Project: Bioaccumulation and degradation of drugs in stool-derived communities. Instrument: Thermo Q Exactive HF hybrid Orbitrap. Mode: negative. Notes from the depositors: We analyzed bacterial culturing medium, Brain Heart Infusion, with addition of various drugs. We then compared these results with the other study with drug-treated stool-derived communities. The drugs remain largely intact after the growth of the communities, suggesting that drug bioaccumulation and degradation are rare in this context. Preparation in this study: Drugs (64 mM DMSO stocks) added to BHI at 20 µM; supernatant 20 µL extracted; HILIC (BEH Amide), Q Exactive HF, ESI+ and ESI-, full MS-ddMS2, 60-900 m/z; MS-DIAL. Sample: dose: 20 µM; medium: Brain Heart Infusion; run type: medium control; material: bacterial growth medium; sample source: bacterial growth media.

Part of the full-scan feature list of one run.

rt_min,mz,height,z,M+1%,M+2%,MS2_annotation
2.08,206.997,4.4e6,1,6,4,C6H7O6S-
2.09,277.156,6.6e6,1,16,2,C15H21N2O3-
2.09,328.224,1.6e6,1,17,-,C16H30N3O4-
2.10,503.288,2.8e6,1,28,5,
2.11,112.985,1.0e7,-,-,-,
2.11,267.074,6.8e6,1,10,-,
2.11,425.277,4.5e6,1,24,4,C21H37N4O5-
2.11,261.128,2.4e6,1,12,5,
2.11,184.072,1.8e6,1,8,-,C7H10N3O3-
2.11,228.099,1.7e6,1,11,-,C9H14N3O4-
2.11,405.225,1.6e6,1,15,-,
2.12,233.104,4.5e7,1,13,1,
2.12,144.029,3.3e6,1,6,-,
2.12,235.120,2.7e6,1,12,-,
2.12,625.336,1.8e6,1,38,11,
2.12,326.209,1.8e6,1,17,-,C16H28N3O4-
2.14,268.178,3.9e6,1,12,-,
2.15,190.072,3.3e6,1,8,-,C7H12NO5-
2.16,279.110,9.6e6,1,12,1,
2.17,489.272,8.9e6,1,28,5,
2.17,269.081,4.9e6,1,12,32,
2.17,229.098,2.1e6,-,-,-,
2.17,160.841,3.1e6,-,-,-,
2.17,314.209,1.7e6,1,18,-,C15H28N3O4-
2.18,525.249,2.4e6,1,28,31,
2.19,150.041,1.2e7,1,6,-,
2.19,255.822,5.1e6,-,-,-,
2.19,257.819,5.1e6,-,-,-,
2.19,259.816,1.6e6,-,-,-,
2.20,395.194,4.6e7,1,19,3,C18H27N4O6-
2.20,431.170,7.9e6,1,19,30,C18H28ClN4O6-
2.20,186.018,4.5e6,1,7,29,
2.20,412.128,2.8e6,1,17,32,
2.20,160.841,7.6e7,-,-,-,
2.20,187.037,5.6e6,1,7,33,
2.20,191.019,3.1e6,1,6,-,
2.20,163.839,1.7e6,-,-,-,
2.20,223.072,1.6e6,1,17,-,
2.20,356.129,1.6e6,1,20,-,
2.20,89.024,1.6e6,-,-,-,
2.21,229.156,6.2e7,1,11,1,C11H21N2O3-
2.21,265.133,2.0e7,1,13,34,C11H22ClN2O3-
2.21,334.118,2.0e7,1,14,30,
2.21,298.141,1.5e7,1,12,1,C13H20N3O5-
2.21,263.140,8.2e6,1,17,-,Valylphenylalanine; C14H20N2O3 [M-H]-
2.21,378.144,4.0e6,-,-,-,C15H25ClN3O6-
2.21,556.315,3.0e6,1,29,-,
2.21,299.117,2.5e6,1,17,29,
2.21,215.033,2.4e6,-,-,-,
2.21,160.007,2.4e6,-,-,-,
2.21,161.842,1.9e6,-,-,-,
2.21,208.934,1.6e6,-,-,-,
2.21,402.119,1.6e6,-,-,-,
2.22,528.283,1.2e7,1,34,6,
2.22,342.167,5.2e6,1,16,-,C15H24N3O6-
2.22,80.974,2.1e6,-,-,-,
2.22,96.969,1.9e6,-,-,-,
2.22,427.185,1.8e6,-,-,-,
2.22,313.060,3.1e6,1,17,32,
2.22,335.092,2.2e6,1,14,30,
2.23,277.083,5.5e6,1,16,-,C13H13N2O5-
2.23,210.088,2.1e6,1,13,-,C9H12N3O3-
2.24,80.974,2.7e6,-,-,-,
2.24,134.894,1.9e6,-,-,-,
2.25,190.072,7.1e6,1,8,2,C7H12NO5-
2.25,293.151,2.1e6,1,18,-,
2.25,288.123,8.8e6,1,12,34,
2.25,324.100,6.3e6,1,12,68,
2.25,261.128,5.9e6,1,11,4,
2.25,128.035,5.9e6,1,6,-,
2.25,391.209,3.9e6,1,21,-,
2.25,185.056,3.8e6,1,9,-,C7H9N2O4-
2.26,160.842,7.8e7,-,-,-,
2.26,162.838,7.5e7,-,-,-,
2.26,164.835,2.4e7,1,3,11,
2.26,239.153,1.0e7,1,11,30,
2.26,342.167,5.9e6,1,15,-,C15H24N3O6-
2.26,158.846,4.8e6,-,-,-,
2.26,108.901,4.6e6,-,-,-,
2.26,243.065,4.5e6,1,10,34,C9H12ClN4O2-
2.26,211.072,3.8e6,-,-,-,C9H11N2O4-
2.26,110.898,3.2e6,-,-,-,
2.26,366.090,2.3e6,1,18,36,
2.26,250.060,2.2e6,-,-,-,
2.26,330.113,1.8e6,-,-,-,
2.27,378.144,5.5e6,1,14,29,C15H25ClN3O6-
2.27,227.049,4.1e6,1,9,-,C9H11N2O3S-
2.27,215.103,1.9e6,1,12,-,
2.27,112.985,8.0e6,1,2,-,
2.27,419.207,4.7e6,1,19,29,
2.27,326.209,4.2e6,1,16,-,C16H28N3O4-
2.27,117.018,1.8e6,1,4,-,
2.28,383.230,3.3e7,1,20,2,C18H31N4O5-
2.28,207.088,7.3e6,1,9,-,C9H11N4O2-
2.28,459.229,3.1e6,1,21,-,
2.28,277.015,2.5e6,1,12,35,
2.29,164.071,1.5e8,1,10,-,C9H11NO2 [M-H]-
2.29,203.082,3.0e7,1,11,-,
2.29,287.044,1.5e7,1,13,7,
2.29,367.107,3.4e6,-,-,-,
